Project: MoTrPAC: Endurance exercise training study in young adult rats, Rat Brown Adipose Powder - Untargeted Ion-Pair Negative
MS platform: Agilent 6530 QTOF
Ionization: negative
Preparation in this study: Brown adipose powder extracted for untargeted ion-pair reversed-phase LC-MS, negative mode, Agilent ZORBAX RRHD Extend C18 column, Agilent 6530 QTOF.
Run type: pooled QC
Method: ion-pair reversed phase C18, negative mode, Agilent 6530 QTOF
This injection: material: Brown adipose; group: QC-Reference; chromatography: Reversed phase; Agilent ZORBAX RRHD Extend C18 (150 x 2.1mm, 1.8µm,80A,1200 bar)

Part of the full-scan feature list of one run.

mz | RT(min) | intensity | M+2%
364.211 | 15.68 | 1.8e5 | 3
663.458 | 15.68 | 4.6e4 | 11
883.677 | 15.68 | 2.9e4 | 20
446.214 | 15.68 | 2.5e4 | 7
666.433 | 15.68 | 2.4e4 | 10
241.218 | 15.68 | 2.4e4 | -
443.239 | 15.68 | 1.8e4 | 7
449.189 | 15.68 | 1.3e4 | -
748.436 | 15.68 | 9.9e3 | 13
631.471 | 15.73 | 1.6e4 | -
329.249 | 15.76 | 3.9e5 | 3
414.227 | 15.76 | 2.6e4 | -
543.342 | 15.76 | 1.9e4 | 9
411.253 | 15.76 | 1.7e4 | -
585.353 | 15.80 | 1.2e5 | 7
582.378 | 15.80 | 4.8e4 | -
670.331 | 15.80 | 2.3e4 | -
840.285 | 15.80 | 1.9e4 | 9
755.308 | 15.80 | 1.8e4 | -
925.262 | 15.80 | 1.3e4 | -
1010.241 | 15.80 | 9.7e3 | 12
267.233 | 15.81 | 1.1e5 | 3
352.212 | 15.81 | 9.7e3 | -
349.236 | 15.81 | 9.6e3 | -
415.307 | 15.83 | 1.6e4 | -
59.015 | 15.85 | 2.2e4 | -
389.298 | 15.86 | 2.5e4 | -
656.832 | 15.88 | 1.9e4 | -
486.876 | 15.88 | 1.8e4 | -
569.358 | 15.88 | 1.3e4 | -
571.854 | 15.90 | 2.0e4 | -
826.787 | 15.90 | 1.7e4 | -
401.899 | 15.90 | 1.4e4 | -
741.809 | 15.91 | 1.9e4 | 7
911.764 | 15.91 | 1.5e4 | 10
996.742 | 15.91 | 1.5e4 | -
1081.719 | 15.91 | 1.3e4 | -
1166.697 | 15.91 | 1.1e4 | -
305.249 | 15.93 | 2.3e5 | 3
390.226 | 15.93 | 1.7e4 | -
387.252 | 15.93 | 1.2e4 | -
735.242 | 15.95 | 1.1e4 | -
565.287 | 15.96 | 2.1e4 | 5
650.264 | 15.96 | 1.2e4 | -
480.310 | 15.98 | 1.0e5 | 5
415.307 | 15.98 | 1.8e4 | -
1003.672 | 15.98 | 1.4e4 | 18
585.353 | 16.01 | 6.9e5 | 7
582.378 | 16.01 | 4.8e5 | 7
982.991 | 16.01 | 4.5e5 | 4
980.016 | 16.01 | 1.7e5 | 5
1108.715 | 16.01 | 8.0e4 | 20
670.330 | 16.01 | 7.9e4 | 7
755.307 | 16.01 | 3.2e4 | 9
1193.692 | 16.01 | 2.9e4 | 21
667.355 | 16.01 | 2.6e4 | 11
664.381 | 16.01 | 2.2e4 | 10
1105.739 | 16.01 | 1.1e4 | 23
355.264 | 16.03 | 1.0e4 | 9
778.597 | 16.05 | 1.8e5 | 12
840.285 | 16.05 | 4.2e4 | 9
863.575 | 16.05 | 1.5e4 | 15
925.262 | 16.06 | 3.0e4 | 10
860.600 | 16.06 | 2.4e4 | 18
255.233 | 16.08 | 5.7e6 | 2
511.474 | 16.08 | 4.2e5 | 7
337.236 | 16.08 | 1.6e5 | 3
533.456 | 16.08 | 1.5e5 | 8
340.211 | 16.08 | 1.5e5 | 3
615.459 | 16.08 | 3.3e4 | 10
1010.239 | 16.08 | 2.2e4 | 16
422.214 | 16.08 | 2.0e4 | -
419.239 | 16.08 | 1.9e4 | -
1095.217 | 16.08 | 1.8e4 | 13
437.144 | 16.08 | 1.6e4 | 44
811.677 | 16.08 | 1.5e4 | 17
618.433 | 16.08 | 1.4e4 | 11
425.188 | 16.08 | 1.0e4 | -
1180.194 | 16.10 | 1.3e4 | 17
537.488 | 16.15 | 3.2e4 | -
559.471 | 16.15 | 1.9e4 | -
804.612 | 16.18 | 2.7e4 | 17
331.265 | 16.20 | 2.8e5 | 3
635.502 | 16.20 | 3.4e4 | 9
413.267 | 16.20 | 1.1e4 | -
416.242 | 16.20 | 1.0e4 | -
281.249 | 16.21 | 8.1e6 | 2
563.505 | 16.21 | 5.8e5 | 8
585.487 | 16.21 | 2.6e5 | 9
366.227 | 16.21 | 2.1e5 | 3
363.252 | 16.21 | 2.0e5 | 3
667.489 | 16.21 | 4.8e4 | 12
448.230 | 16.21 | 2.8e4 | -
889.724 | 16.21 | 2.8e4 | 22
445.255 | 16.21 | 2.2e4 | 5
670.464 | 16.21 | 2.2e4 | 13
463.160 | 16.21 | 2.0e4 | 42
451.204 | 16.21 | 1.4e4 | -
464.315 | 16.30 | 4.1e4 | 9
269.249 | 16.35 | 9.1e4 | 3
741.809 | 16.38 | 2.2e4 | -
1081.719 | 16.40 | 1.5e4 | -
996.742 | 16.41 | 1.9e4 | -
445.369 | 16.41 | 1.7e4 | -
599.368 | 16.43 | 9.8e3 | -
307.264 | 16.45 | 3.3e5 | 3
470.261 | 16.45 | 3.0e4 | 14
389.267 | 16.45 | 2.2e4 | -
392.242 | 16.45 | 2.2e4 | -
656.832 | 16.45 | 2.1e4 | -
826.786 | 16.49 | 2.0e4 | -
269.249 | 16.53 | 1.7e5 | 2
351.251 | 16.53 | 1.5e4 | -
354.226 | 16.53 | 1.4e4 | -
978.594 | 16.54 | 5.5e4 | 24
915.598 | 16.54 | 3.0e4 | 22
911.764 | 16.54 | 1.9e4 | -
1166.696 | 16.59 | 1.3e4 | -
295.264 | 16.64 | 5.7e4 | 3
571.854 | 16.64 | 2.4e4 | -
401.899 | 16.68 | 1.8e4 | -
417.323 | 16.74 | 1.9e4 | -
614.355 | 16.83 | 9.9e4 | 10
551.360 | 16.83 | 6.0e4 | 7
636.337 | 16.83 | 2.4e4 | 8
283.265 | 16.84 | 8.2e4 | -
806.293 | 16.84 | 1.3e4 | 11
721.315 | 16.84 | 1.2e4 | 14
640.371 | 16.93 | 1.7e4 | 13
577.375 | 16.93 | 1.3e4 | 9
283.264 | 17.04 | 3.1e6 | 2
567.536 | 17.04 | 1.9e5 | 8
368.242 | 17.04 | 1.3e5 | 4
589.518 | 17.04 | 8.3e4 | 9
951.896 | 17.04 | 3.8e4 | 34
450.245 | 17.04 | 1.8e4 | -
465.175 | 17.04 | 1.2e4 | 38
365.268 | 17.06 | 1.2e5 | 3
671.520 | 17.06 | 1.3e4 | 9
447.271 | 17.06 | 1.3e4 | -
1056.821 | 17.08 | 9.6e3 | 22
593.551 | 17.13 | 1.5e4 | -
615.535 | 17.13 | 9.6e3 | -
309.281 | 17.14 | 6.1e5 | 3
1090.478 | 17.14 | 1.5e4 | 17
619.567 | 17.14 | 1.3e4 | -
832.572 | 17.18 | 6.5e4 | -
394.258 | 17.18 | 3.7e4 | -
391.284 | 17.18 | 3.4e4 | -
920.524 | 17.18 | 2.7e4 | 17
977.913 | 17.18 | 1.9e4 | 33
641.551 | 17.18 | 1.0e4 | -
835.546 | 17.21 | 1.5e5 | 14
1005.501 | 17.21 | 1.5e4 | -
833.574 | 17.23 | 3.4e4 | -
1175.455 | 17.23 | 1.0e4 | -
409.311 | 17.26 | 1.0e4 | -
880.629 | 17.29 | 1.2e4 | -
463.289 | 17.29 | 1.1e4 | -
297.280 | 17.41 | 3.5e4 | -
